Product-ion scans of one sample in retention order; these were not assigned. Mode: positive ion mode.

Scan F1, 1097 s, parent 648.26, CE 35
mz[635.98]=46
mz[634.30]=84
mz[630.15]=29
mz[620.65]=19
mz[618.69]=6
mz[616.79]=9
mz[600.35]=22
mz[593.69]=39
mz[587.68]=10
mz[571.08]=10
mz[567.87]=100
mz[566.32]=20
mz[557.21]=11
mz[550.17]=13
mz[516.44]=6
mz[499.16]=6
mz[495.25]=5
mz[492.98]=11
mz[491.32]=12
mz[485.98]=8
mz[484.56]=6
mz[482.24]=10
mz[472.31]=12
mz[468.70]=4
mz[451.34]=22
mz[450.36]=12
mz[435.77]=4
mz[405.71]=13
mz[401.62]=5
mz[343.53]=6
mz[325.09]=10
mz[315.38]=4
mz[227.37]=10
mz[210.05]=5
mz[209.15]=26
mz[191.19]=16

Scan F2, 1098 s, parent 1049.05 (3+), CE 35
mz[1502.09]=5
mz[1491.32]=11
mz[1488.59]=7
mz[1482.21]=5
mz[1460.46]=5
mz[1459.64]=8
mz[1454.31]=6
mz[1436.15]=8
mz[1404.71]=8
mz[1379.59]=7
mz[1378.66]=12
mz[1033.92]=36
mz[1031.34]=7
mz[1030.48]=6
mz[1027.72]=100
mz[1023.94]=39
mz[1021.74]=42
mz[1018.70]=10
mz[1018.04]=34
mz[1015.95]=12
mz[1015.10]=20
mz[1014.50]=16
mz[1012.39]=7
mz[1011.47]=7
mz[1010.50]=5
mz[1008.84]=14
mz[1003.19]=5
mz[1002.46]=6
mz[1001.12]=9
mz[995.15]=13
mz[994.50]=19
mz[992.69]=10
mz[988.98]=11
mz[986.18]=9
mz[974.06]=6
mz[946.86]=5

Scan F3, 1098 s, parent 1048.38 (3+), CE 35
mz[1491.08]=8
mz[1459.91]=9
mz[1435.56]=15
mz[1403.77]=17
mz[1384.09]=8
mz[1377.74]=9
mz[1354.20]=7
mz[1346.02]=8
mz[1321.57]=10
mz[1292.60]=7
mz[1033.57]=19
mz[1030.86]=7
mz[1027.24]=100
mz[1023.51]=25
mz[1021.70]=13
mz[1021.05]=12
mz[1018.94]=10
mz[1017.67]=35
mz[1015.30]=25
mz[1014.22]=18
mz[1012.31]=17
mz[1011.35]=10
mz[1009.55]=9
mz[1008.71]=10
mz[1001.15]=15
mz[996.64]=7
mz[992.89]=8
mz[991.86]=17
mz[987.88]=10
mz[985.68]=11
mz[982.27]=8
mz[980.25]=9
mz[972.91]=9
mz[969.38]=14
mz[965.55]=8
mz[926.59]=9

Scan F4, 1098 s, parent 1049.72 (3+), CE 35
mz[1492.11]=11
mz[1491.30]=12
mz[1489.74]=11
mz[1454.11]=15
mz[1437.33]=9
mz[1407.93]=10
mz[1379.03]=12
mz[1034.25]=26
mz[1031.87]=17
mz[1030.23]=10
mz[1028.75]=19
mz[1027.93]=100
mz[1024.99]=13
mz[1024.21]=39
mz[1022.82]=15
mz[1021.97]=41
mz[1020.82]=17
mz[1018.82]=28
mz[1017.99]=24
mz[1016.49]=13
mz[1015.58]=15
mz[1014.65]=10
mz[1013.20]=12
mz[1012.50]=14
mz[1009.27]=10
mz[1003.11]=19
mz[1001.58]=19
mz[994.86]=38
mz[987.25]=10
mz[985.40]=12
mz[981.40]=8
mz[976.14]=10
mz[974.60]=9
mz[973.65]=17
mz[959.52]=9
mz[958.32]=12

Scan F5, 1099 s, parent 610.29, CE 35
mz[593.29]=5
mz[592.20]=4
mz[578.32]=32
mz[577.31]=5
mz[560.45]=2
mz[449.26]=100
mz[448.18]=55
mz[437.22]=11
mz[436.32]=9
mz[435.13]=5
mz[398.25]=90
mz[397.29]=51
mz[369.27]=10
mz[368.23]=7
mz[366.21]=8
mz[365.15]=7
mz[237.19]=3
mz[236.26]=7
mz[224.25]=3
mz[196.18]=4
mz[195.07]=11
mz[192.26]=2
mz[175.16]=2

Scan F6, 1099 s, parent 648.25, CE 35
mz[632.29]=45
mz[630.29]=22
mz[627.16]=30
mz[621.96]=44
mz[616.47]=9
mz[614.91]=40
mz[604.40]=67
mz[586.92]=32
mz[572.19]=13
mz[568.34]=52
mz[567.72]=100
mz[562.79]=14
mz[545.93]=13
mz[544.00]=40
mz[526.15]=11
mz[497.25]=19
mz[486.44]=31
mz[485.82]=14
mz[467.84]=9
mz[451.24]=33
mz[437.07]=8
mz[426.90]=12
mz[413.94]=7
mz[406.02]=43
mz[388.17]=17
mz[376.73]=10
mz[375.10]=15
mz[370.56]=15
mz[278.35]=6
mz[265.87]=42
mz[264.06]=19
mz[227.08]=25
mz[215.17]=14
mz[209.34]=9
mz[206.54]=7
mz[190.95]=17

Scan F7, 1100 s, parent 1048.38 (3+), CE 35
mz[1491.21]=15
mz[1488.62]=6
mz[1465.63]=7
mz[1460.10]=10
mz[1436.81]=13
mz[1435.90]=13
mz[1428.55]=7
mz[1404.32]=6
mz[1378.87]=12
mz[1346.60]=9
mz[1307.12]=6
mz[1292.90]=7
mz[1033.85]=26
mz[1030.17]=8
mz[1027.51]=100
mz[1025.77]=7
mz[1024.00]=29
mz[1021.65]=26
mz[1018.02]=20
mz[1016.24]=8
mz[1015.49]=8
mz[1014.65]=27
mz[1012.43]=20
mz[1011.09]=10
mz[1008.52]=12
mz[1002.80]=12
mz[1000.78]=8
mz[996.98]=8
mz[994.55]=25
mz[993.47]=9
mz[992.52]=25
mz[988.19]=13
mz[985.23]=7
mz[978.20]=7
mz[973.10]=7
mz[969.75]=8

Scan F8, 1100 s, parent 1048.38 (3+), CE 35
mz[1487.84]=10
mz[1459.59]=8
mz[1456.52]=9
mz[1435.55]=13
mz[1403.51]=8
mz[1378.38]=21
mz[1334.89]=8
mz[1306.28]=9
mz[1228.03]=10
mz[1033.64]=9
mz[1032.95]=19
mz[1030.56]=9
mz[1027.28]=100
mz[1023.53]=32
mz[1021.43]=61
mz[1019.09]=8
mz[1017.76]=43
mz[1015.51]=8
mz[1014.55]=18
mz[1012.56]=9
mz[1011.79]=15
mz[1008.35]=7
mz[1002.20]=19
mz[994.47]=33
mz[993.87]=7
mz[991.84]=12
mz[990.82]=8
mz[989.03]=8
mz[988.26]=8
mz[985.45]=10
mz[984.10]=9
mz[982.39]=16
mz[979.30]=7
mz[973.33]=9
mz[970.73]=7
mz[957.08]=7

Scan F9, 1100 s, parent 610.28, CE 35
mz[593.31]=4
mz[592.33]=4
mz[591.62]=2
mz[578.28]=35
mz[577.25]=13
mz[449.23]=97
mz[448.19]=94
mz[437.10]=14
mz[436.15]=13
mz[435.29]=4
mz[434.15]=3
mz[414.15]=3
mz[398.25]=100
mz[397.22]=85
mz[369.21]=9
mz[368.21]=9
mz[367.30]=2
mz[366.17]=13
mz[365.19]=11
mz[337.13]=2
mz[237.21]=2
mz[236.21]=10
mz[224.27]=4
mz[196.23]=5
mz[195.09]=19
mz[192.21]=3
mz[174.16]=4

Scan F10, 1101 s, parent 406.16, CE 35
mz[388.10]=10
mz[313.03]=2
mz[277.01]=4
mz[259.13]=100

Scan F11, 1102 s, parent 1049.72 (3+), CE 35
mz[1491.85]=13
mz[1489.55]=10
mz[1482.83]=11
mz[1460.72]=12
mz[1454.39]=22
mz[1437.08]=29
mz[1436.18]=10
mz[1427.74]=10
mz[1379.63]=13
mz[1034.16]=65
mz[1031.78]=11
mz[1028.35]=100
mz[1027.61]=55
mz[1024.88]=15
mz[1024.09]=42
mz[1022.36]=47
mz[1021.69]=16
mz[1018.39]=53
mz[1016.90]=11
mz[1016.08]=22
mz[1015.24]=49
mz[1012.92]=19
mz[1011.94]=16
mz[1009.59]=19
mz[1008.78]=11
mz[1003.09]=16
mz[1002.22]=11
mz[1001.12]=14
mz[995.04]=51
mz[993.37]=10
mz[992.43]=15
mz[985.59]=14
mz[975.88]=13
mz[973.40]=16
mz[969.84]=17
mz[958.52]=10

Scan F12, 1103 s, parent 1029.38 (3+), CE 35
mz[1462.91]=21
mz[1460.28]=12
mz[1453.84]=7
mz[1450.67]=5
mz[1434.67]=7
mz[1431.80]=7
mz[1431.06]=9
mz[1407.73]=14
mz[1378.78]=5
mz[1350.11]=11
mz[1346.28]=7
mz[1264.72]=5
mz[1014.89]=28
mz[1013.85]=7
mz[1012.30]=16
mz[1008.69]=100
mz[1005.43]=9
mz[1002.77]=26
mz[1001.83]=9
mz[999.33]=23
mz[997.31]=8
mz[996.67]=9
mz[993.32]=8
mz[991.64]=6
mz[990.61]=8
mz[981.63]=8
mz[975.74]=29
mz[973.14]=7
mz[969.59]=12
mz[967.84]=8
mz[963.90]=8
mz[954.22]=8
mz[952.92]=5
mz[952.18]=8
mz[940.08]=6
mz[927.75]=6

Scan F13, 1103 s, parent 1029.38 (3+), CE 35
mz[1479.67]=11
mz[1459.87]=17
mz[1458.81]=9
mz[1430.45]=12
mz[1407.34]=9
mz[1381.79]=8
mz[1369.06]=7
mz[1352.39]=7
mz[1350.16]=11
mz[1349.39]=10
mz[1317.47]=9
mz[1264.88]=10
mz[1014.46]=67
mz[1011.03]=14
mz[1008.22]=100
mz[1002.41]=41
mz[998.97]=25
mz[996.73]=18
mz[995.92]=9
mz[993.44]=13
mz[989.58]=7
mz[987.24]=10
mz[982.49]=7
mz[981.54]=10
mz[975.33]=55
mz[970.52]=7
mz[965.62]=8
mz[960.19]=13
mz[956.46]=20
mz[954.05]=18
mz[946.51]=16
mz[944.29]=9
mz[941.62]=11
mz[929.89]=8
mz[928.30]=9
mz[873.99]=11

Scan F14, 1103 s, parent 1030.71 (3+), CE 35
mz[1467.98]=8
mz[1463.96]=8
mz[1463.24]=10
mz[1454.29]=11
mz[1438.18]=7
mz[1432.33]=18
mz[1408.39]=15
mz[1379.94]=9
mz[1379.32]=8
mz[1351.74]=12
mz[1350.75]=10
mz[1347.35]=7
mz[1345.26]=8
mz[1341.82]=8
mz[1307.35]=7
mz[1015.69]=19
mz[1014.91]=22
mz[1012.69]=7
mz[1009.79]=21
mz[1008.97]=100
mz[1003.11]=51
mz[999.42]=18
mz[996.70]=21
mz[992.60]=14
mz[982.54]=25
mz[979.47]=8
mz[976.39]=20
mz[975.69]=25
mz[973.20]=8
mz[970.61]=12
mz[969.53]=12
mz[968.00]=14
mz[961.73]=7
mz[957.12]=14
mz[954.79]=9
mz[952.35]=12

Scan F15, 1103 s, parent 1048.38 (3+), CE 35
mz[1491.20]=11
mz[1488.63]=6
mz[1487.54]=7
mz[1460.15]=7
mz[1445.36]=5
mz[1436.29]=13
mz[1401.52]=6
mz[1375.40]=9
mz[1284.55]=7
mz[1033.82]=20
mz[1027.49]=100
mz[1023.97]=37
mz[1022.06]=11
mz[1021.28]=24
mz[1018.03]=41
mz[1015.84]=8
mz[1014.55]=17
mz[1012.68]=12
mz[1011.90]=8
mz[1008.93]=7
mz[1006.49]=6
mz[1002.95]=5
mz[1002.30]=21
mz[994.44]=36
mz[992.66]=5
mz[991.55]=9
mz[990.33]=5
mz[989.26]=8
mz[988.37]=12
mz[981.48]=7
mz[980.22]=7
mz[975.25]=8
mz[969.94]=7
mz[958.10]=8
mz[938.07]=6
mz[927.26]=8

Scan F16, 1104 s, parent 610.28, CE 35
mz[593.33]=5
mz[592.22]=4
mz[578.21]=29
mz[577.22]=8
mz[449.18]=90
mz[448.16]=67
mz[437.13]=13
mz[436.23]=9
mz[435.40]=4
mz[398.21]=100
mz[397.20]=58
mz[369.24]=8
mz[368.19]=7
mz[367.42]=2
mz[366.18]=13
mz[365.22]=7
mz[337.15]=2
mz[237.15]=2
mz[236.14]=6
mz[196.17]=6
mz[195.13]=18
mz[174.07]=2

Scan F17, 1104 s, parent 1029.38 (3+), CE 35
mz[1472.83]=8
mz[1463.55]=11
mz[1462.61]=19
mz[1431.57]=7
mz[1428.11]=10
mz[1407.43]=10
mz[1399.21]=6
mz[1378.47]=9
mz[1350.63]=16
mz[1344.32]=7
mz[1014.72]=25
mz[1012.25]=12
mz[1010.18]=6
mz[1008.71]=100
mz[1006.14]=11
mz[1002.56]=36
mz[1001.24]=11
mz[1000.47]=9
mz[999.30]=13
mz[997.31]=12
mz[996.32]=13
mz[992.24]=12
mz[981.82]=7
mz[980.03]=6
mz[975.68]=33
mz[973.54]=10
mz[972.88]=7
mz[970.81]=6
mz[969.81]=15
mz[967.24]=8
mz[966.28]=12
mz[963.51]=6
mz[956.44]=9
mz[951.96]=14
mz[948.35]=16
mz[884.53]=6

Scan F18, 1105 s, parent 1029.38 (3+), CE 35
mz[1479.04]=8
mz[1462.36]=19
mz[1431.43]=14
mz[1413.29]=12
mz[1407.28]=27
mz[1378.51]=9
mz[1377.68]=9
mz[1349.64]=26
mz[1340.92]=10
mz[1334.51]=9
mz[1297.08]=9
mz[1265.03]=12
mz[1014.46]=46
mz[1013.60]=9
mz[1011.39]=12
mz[1009.06]=10
mz[1008.27]=100
mz[1005.51]=21
mz[1002.94]=9
mz[1002.16]=56
mz[998.97]=29
mz[996.53]=20
mz[991.16]=9
mz[982.75]=12
mz[981.28]=9
mz[980.06]=8
mz[975.29]=38
mz[972.82]=30
mz[969.24]=19
mz[962.96]=9
mz[953.94]=21
mz[951.76]=19
mz[950.17]=21
mz[948.09]=16
mz[945.74]=10
mz[932.55]=13

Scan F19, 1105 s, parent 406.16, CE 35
mz[388.12]=14
mz[313.07]=2
mz[284.99]=2
mz[277.01]=6
mz[259.11]=100

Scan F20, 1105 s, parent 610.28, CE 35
mz[593.37]=4
mz[592.43]=4
mz[578.23]=29
mz[577.35]=11
mz[561.36]=2
mz[449.18]=100
mz[448.17]=60
mz[437.18]=12
mz[436.16]=9
mz[435.25]=4
mz[434.24]=3
mz[398.21]=88
mz[397.24]=66
mz[369.10]=11
mz[368.22]=9
mz[366.32]=14
mz[365.23]=10
mz[336.19]=2
mz[334.16]=2
mz[237.19]=4
mz[236.13]=8
mz[196.19]=5
mz[195.13]=12
mz[192.09]=2

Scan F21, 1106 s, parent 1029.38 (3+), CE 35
mz[1462.97]=11
mz[1462.34]=11
mz[1459.36]=9
mz[1451.64]=8
mz[1431.67]=11
mz[1407.48]=9
mz[1378.46]=13
mz[1350.77]=6
mz[1349.69]=7
mz[1346.24]=10
mz[1014.82]=34
mz[1014.09]=8
mz[1012.08]=12
mz[1011.04]=9
mz[1008.41]=100
mz[1005.81]=6
mz[1003.17]=7
mz[1002.52]=30
mz[999.45]=9
mz[998.85]=8
mz[993.38]=6
mz[992.06]=6
mz[990.93]=11
mz[984.22]=8
mz[983.33]=8
mz[981.44]=8
mz[975.77]=29
mz[975.03]=25
mz[973.22]=14
mz[969.54]=6
mz[957.24]=7
mz[956.08]=9
mz[954.04]=7
mz[951.65]=11
mz[942.52]=8
mz[906.50]=6

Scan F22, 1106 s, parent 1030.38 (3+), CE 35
mz[1463.53]=21
mz[1462.85]=36
mz[1460.33]=21
mz[1454.36]=17
mz[1434.71]=11
mz[1427.87]=15
mz[1408.25]=21
mz[1389.15]=11
mz[1378.80]=16
mz[1351.06]=16
mz[1350.42]=18
mz[1347.29]=11
mz[1018.23]=14
mz[1015.21]=24
mz[1014.60]=22
mz[1012.40]=22
mz[1009.45]=17
mz[1008.82]=100
mz[1003.48]=40
mz[1002.72]=41
mz[1001.15]=13
mz[999.55]=33
mz[997.02]=24
mz[995.99]=13
mz[993.79]=19
mz[992.09]=17
mz[990.56]=13
mz[982.58]=16
mz[981.85]=16
mz[975.78]=65
mz[973.45]=29
mz[970.15]=17
mz[967.49]=16
mz[956.44]=22
mz[954.50]=17
mz[952.39]=35

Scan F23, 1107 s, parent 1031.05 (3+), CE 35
mz[1464.15]=15
mz[1463.28]=13
mz[1455.72]=5
mz[1432.50]=11
mz[1409.59]=7
mz[1408.76]=16
mz[1400.63]=6
mz[1379.75]=6
mz[1351.29]=8
mz[1350.55]=6
mz[1265.70]=7
mz[1015.44]=42
mz[1012.62]=10
mz[1010.57]=5
mz[1009.25]=100
mz[1006.87]=7
mz[1004.21]=8
mz[1003.36]=41
mz[1001.27]=12
mz[999.83]=31
mz[997.71]=17
mz[996.69]=8
mz[994.37]=12
mz[993.22]=6
mz[988.80]=6
mz[982.51]=8
mz[976.36]=39
mz[974.06]=10
mz[970.30]=14
mz[968.49]=5
mz[966.84]=7
mz[965.55]=5
mz[964.74]=6
mz[954.87]=10
mz[952.91]=10
mz[946.86]=9

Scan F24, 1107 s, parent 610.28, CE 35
mz[593.30]=3
mz[592.32]=7
mz[591.65]=3
mz[578.22]=33
mz[577.21]=13
mz[449.27]=96
mz[448.21]=100
mz[437.20]=11
mz[436.15]=14
mz[435.30]=4
mz[434.23]=2
mz[404.23]=2
mz[398.21]=93
mz[397.19]=88
mz[369.30]=11
mz[368.23]=12
mz[366.26]=13
mz[365.14]=9
mz[348.05]=2
mz[337.16]=3
mz[336.42]=3
mz[326.15]=2
mz[237.20]=4
mz[236.21]=9
mz[223.98]=4
mz[196.18]=5
mz[195.08]=20
mz[192.19]=2
mz[174.14]=3

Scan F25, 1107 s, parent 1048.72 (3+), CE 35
mz[1500.52]=9
mz[1491.74]=9
mz[1487.97]=16
mz[1436.32]=25
mz[1422.39]=8
mz[1398.97]=13
mz[1379.11]=20
mz[1378.11]=18
mz[1034.27]=19
mz[1033.55]=29
mz[1031.26]=24
mz[1027.56]=100
mz[1023.89]=53
mz[1021.57]=49
mz[1018.06]=56
mz[1017.27]=20
mz[1015.95]=14
mz[1014.59]=34
mz[1013.03]=11
mz[1012.30]=20
mz[1011.18]=10
mz[1008.91]=26
mz[1001.08]=10
mz[996.21]=10
mz[994.78]=21
mz[994.09]=14
mz[992.49]=11
mz[991.74]=11
mz[989.11]=13
mz[985.68]=8
mz[982.75]=9
mz[974.36]=11
mz[969.04]=13
mz[963.94]=12
mz[958.18]=8
mz[957.38]=9

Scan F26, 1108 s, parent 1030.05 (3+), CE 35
mz[1463.52]=9
mz[1462.58]=15
mz[1460.58]=17
mz[1459.02]=6
mz[1431.86]=8
mz[1409.64]=6
mz[1407.61]=15
mz[1378.30]=7
mz[1375.89]=9
mz[1350.07]=8
mz[1017.74]=7
mz[1014.73]=38
mz[1012.80]=8
mz[1012.07]=12
mz[1008.76]=100
mz[1006.30]=7
mz[1002.67]=41
mz[1000.93]=11
mz[999.81]=12
mz[999.09]=17
mz[997.35]=6
mz[996.41]=14
mz[993.79]=6
mz[992.01]=12
mz[987.53]=7
mz[982.15]=11
mz[975.67]=38
mz[973.92]=10
mz[973.14]=15
mz[963.60]=7
mz[954.39]=7
mz[952.39]=7
mz[951.56]=6
mz[946.59]=6
mz[945.05]=7
mz[940.08]=6

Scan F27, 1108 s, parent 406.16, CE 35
mz[388.14]=13
mz[313.09]=2
mz[277.16]=7
mz[259.13]=100

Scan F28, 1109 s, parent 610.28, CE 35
mz[593.25]=3
mz[592.20]=8
mz[578.31]=34
mz[577.25]=6
mz[449.27]=100
mz[448.18]=67
mz[437.17]=11
mz[436.17]=8
mz[435.41]=5
mz[434.62]=2
mz[399.36]=2
mz[398.32]=98
mz[397.23]=53
mz[369.22]=7
mz[368.22]=7
mz[367.38]=2
mz[366.21]=12
mz[365.16]=9
mz[326.17]=4
mz[237.25]=3
mz[236.15]=8
mz[224.17]=3
mz[196.19]=7
mz[195.16]=14
mz[174.12]=3

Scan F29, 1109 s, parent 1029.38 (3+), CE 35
mz[1462.16]=14
mz[1459.73]=9
mz[1444.04]=10
mz[1430.80]=9
mz[1407.26]=11
mz[1398.71]=7
mz[1389.61]=9
mz[1374.77]=10
mz[1365.97]=9
mz[1350.03]=12
mz[1349.39]=10
mz[1317.68]=8
mz[1264.37]=7
mz[1014.59]=36
mz[1013.88]=8
mz[1011.92]=15
mz[1008.97]=11
mz[1008.15]=100
mz[1006.04]=13
mz[1002.34]=37
mz[1000.21]=12
mz[998.74]=44
mz[996.45]=13
mz[992.69]=12
mz[990.89]=13
mz[989.47]=8
mz[981.43]=9
mz[975.28]=42
mz[973.01]=19
mz[969.34]=20
mz[967.32]=8
mz[966.29]=12
mz[954.09]=8
mz[951.69]=13
mz[947.94]=14
mz[919.51]=7

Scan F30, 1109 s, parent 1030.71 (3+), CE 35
mz[1468.28]=6
mz[1463.89]=11
mz[1462.94]=10
mz[1459.89]=7
mz[1454.62]=10
mz[1431.48]=7
mz[1408.41]=17
mz[1402.79]=6
mz[1400.24]=6
mz[1379.51]=8
mz[1351.59]=7
mz[1350.71]=16
mz[1342.24]=10
mz[1015.46]=27
mz[1012.44]=9
mz[1011.21]=6
mz[1009.05]=100
mz[1003.56]=18
mz[1002.84]=22
mz[1001.34]=8
mz[1000.08]=14
mz[999.21]=9
mz[997.75]=7
mz[996.93]=10
mz[994.11]=6
mz[992.90]=8
mz[981.74]=11
mz[976.60]=9
mz[975.93]=18
mz[973.49]=10
mz[969.83]=16
mz[954.38]=8
mz[947.36]=6
mz[946.32]=7
mz[941.30]=6
mz[938.82]=7

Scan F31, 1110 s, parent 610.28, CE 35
mz[593.24]=4
mz[592.12]=12
mz[578.28]=37
mz[577.39]=5
mz[449.18]=97
mz[448.16]=67
mz[437.13]=13
mz[436.09]=8
mz[435.15]=3
mz[434.23]=2
mz[404.23]=2
mz[398.20]=100
mz[397.16]=60
mz[369.15]=10
mz[368.13]=7
mz[366.31]=13
mz[365.24]=7
mz[337.24]=3
mz[326.12]=4
mz[237.22]=3
mz[236.14]=8
mz[224.28]=4
mz[196.19]=5
mz[195.15]=15
mz[174.26]=3

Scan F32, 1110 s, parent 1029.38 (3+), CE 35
mz[1467.42]=6
mz[1462.72]=14
mz[1460.10]=6
mz[1444.45]=6
mz[1432.04]=6
mz[1431.30]=6
mz[1409.50]=6
mz[1407.63]=14
mz[1367.17]=7
mz[1350.62]=6
mz[1349.83]=7
mz[1346.89]=6
mz[1341.35]=7
mz[1014.65]=21
mz[1012.21]=6
mz[1008.55]=100
mz[1006.49]=6
mz[1005.61]=6
mz[1003.25]=16
mz[1002.47]=34
mz[999.33]=9
mz[997.01]=7
mz[996.26]=7
mz[991.84]=6
mz[989.90]=5
mz[982.39]=10
mz[975.60]=29
mz[973.21]=9
mz[972.19]=6
mz[969.72]=12
mz[963.64]=16
mz[954.50]=14
mz[951.90]=19
mz[946.44]=9
mz[941.27]=7
mz[918.13]=7

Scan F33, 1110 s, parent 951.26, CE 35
mz[933.11]=35
mz[891.57]=100
mz[887.39]=20
mz[845.15]=83
mz[813.50]=55
mz[789.23]=59
mz[704.86]=60
mz[642.29]=41
mz[641.33]=90
mz[621.98]=51
mz[602.00]=41
mz[559.33]=44
mz[437.77]=69
mz[311.33]=45

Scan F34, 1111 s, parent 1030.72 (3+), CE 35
mz[1467.78]=16
mz[1463.76]=27
mz[1462.87]=16
mz[1460.23]=11
mz[1455.12]=9
mz[1432.20]=14
mz[1408.53]=13
mz[1350.66]=16
mz[1342.14]=16
mz[1336.63]=9
mz[1323.65]=9
mz[1306.59]=9
mz[1015.20]=40
mz[1014.54]=12
mz[1012.72]=14
mz[1011.37]=15
mz[1009.37]=100
mz[1008.57]=40
mz[1005.70]=9
mz[1003.04]=51
mz[1001.26]=15
mz[999.35]=10
mz[997.77]=14
mz[996.97]=30
mz[992.19]=15
mz[988.21]=11
mz[975.87]=33
mz[974.27]=13
mz[973.24]=15
mz[970.15]=16
mz[960.67]=11
mz[958.51]=15
mz[954.98]=18
mz[952.24]=11
mz[947.36]=15
mz[946.35]=15

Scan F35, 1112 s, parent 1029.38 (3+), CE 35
mz[1500.17]=12
mz[1461.95]=45
mz[1437.39]=10
mz[1422.18]=11
mz[1417.53]=13
mz[1410.26]=10
mz[1407.10]=17
mz[1384.20]=10
mz[1378.14]=14
mz[1349.59]=40
mz[1330.10]=13
mz[1224.65]=10
mz[1146.21]=13
mz[1014.60]=10
mz[1010.86]=10
mz[1008.85]=23
mz[1008.15]=100
mz[1002.38]=78
mz[998.75]=30
mz[997.00]=11
mz[995.40]=17
mz[992.04]=14
mz[985.45]=13
mz[981.56]=16
mz[975.16]=65
mz[973.45]=17
mz[972.59]=14
mz[969.25]=11
mz[965.58]=21
mz[961.02]=12
mz[960.04]=12
mz[951.47]=12
mz[950.80]=12
mz[944.28]=19
mz[937.34]=10
mz[916.98]=11

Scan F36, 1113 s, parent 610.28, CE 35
mz[593.09]=3
mz[592.23]=8
mz[591.49]=5
mz[578.33]=28
mz[577.24]=16
mz[449.21]=86
mz[448.23]=100
mz[437.20]=9
mz[436.18]=13
mz[435.24]=3
mz[434.16]=2
mz[398.23]=80
mz[397.24]=81
mz[369.31]=8
mz[368.22]=10
mz[367.39]=2
mz[366.25]=12
mz[365.25]=12
mz[326.21]=3
mz[237.30]=3
mz[236.26]=8
mz[196.21]=5
mz[195.15]=18
mz[192.16]=2
mz[174.12]=4

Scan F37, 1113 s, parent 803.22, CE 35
mz[790.60]=17
mz[788.98]=15
mz[785.67]=25
mz[784.10]=50
mz[782.05]=11
mz[776.37]=23
mz[737.89]=6
mz[736.63]=32
mz[729.33]=21
mz[728.61]=37
mz[720.97]=11
mz[709.10]=6
mz[705.16]=9
mz[683.32]=5
mz[681.05]=11
mz[671.94]=9
mz[671.18]=9
mz[670.30]=19
mz[656.59]=27
mz[626.14]=5
mz[609.22]=6
mz[592.51]=5
mz[539.13]=7
mz[538.50]=11
mz[537.85]=8
mz[536.34]=8
mz[494.80]=7
mz[479.11]=10
mz[460.66]=5
mz[449.40]=10
mz[445.23]=8
mz[434.04]=6
mz[399.04]=7
mz[375.16]=6
mz[333.12]=100
mz[318.18]=23

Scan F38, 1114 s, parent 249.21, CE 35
mz[249.19]=3
mz[243.18]=11
mz[241.32]=2
mz[240.04]=12
mz[237.39]=4
mz[234.04]=12
mz[233.25]=4
mz[231.09]=24
mz[227.28]=3
mz[225.74]=8
mz[221.03]=11
mz[217.31]=6
mz[208.31]=3
mz[206.09]=2
mz[204.83]=11
mz[203.20]=13
mz[195.27]=3
mz[193.05]=23
mz[191.05]=8
mz[189.19]=6
mz[187.27]=7
mz[175.22]=10
mz[174.00]=7
mz[173.06]=100
mz[172.21]=16
mz[159.27]=3
mz[155.14]=3
mz[148.12]=5
mz[135.31]=3
mz[132.22]=9
mz[120.22]=3
mz[117.26]=21
mz[115.36]=26
mz[114.65]=18
mz[101.33]=14
mz[86.25]=12

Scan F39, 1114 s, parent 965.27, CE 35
mz[947.55]=14
mz[940.63]=81
mz[922.09]=43
mz[894.47]=37
mz[794.53]=6
mz[792.17]=100
mz[753.22]=24
mz[670.32]=8
mz[653.36]=12
mz[641.11]=18
mz[580.30]=17
mz[431.17]=23
mz[389.39]=22
mz[281.16]=8

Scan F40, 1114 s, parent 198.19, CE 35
mz[189.24]=20
mz[180.18]=29
mz[177.27]=27
mz[170.19]=3
mz[168.02]=3
mz[157.18]=3
mz[155.10]=2
mz[128.33]=25
mz[126.09]=2
mz[125.28]=24
mz[121.25]=61
mz[114.33]=34
mz[111.29]=47
mz[107.26]=65
mz[100.28]=46
mz[97.28]=81
mz[95.24]=54
mz[93.30]=45
mz[86.30]=24
mz[83.22]=100
mz[81.31]=47
mz[72.41]=23
mz[69.24]=46

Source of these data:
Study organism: Spinacia oleracea
Mass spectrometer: LTQ-FT (Thermo Fisher Scientific)
Sample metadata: tissue: leaf; cultivar: Wasesaradaakari; organism: Spinacia oleracea
Project: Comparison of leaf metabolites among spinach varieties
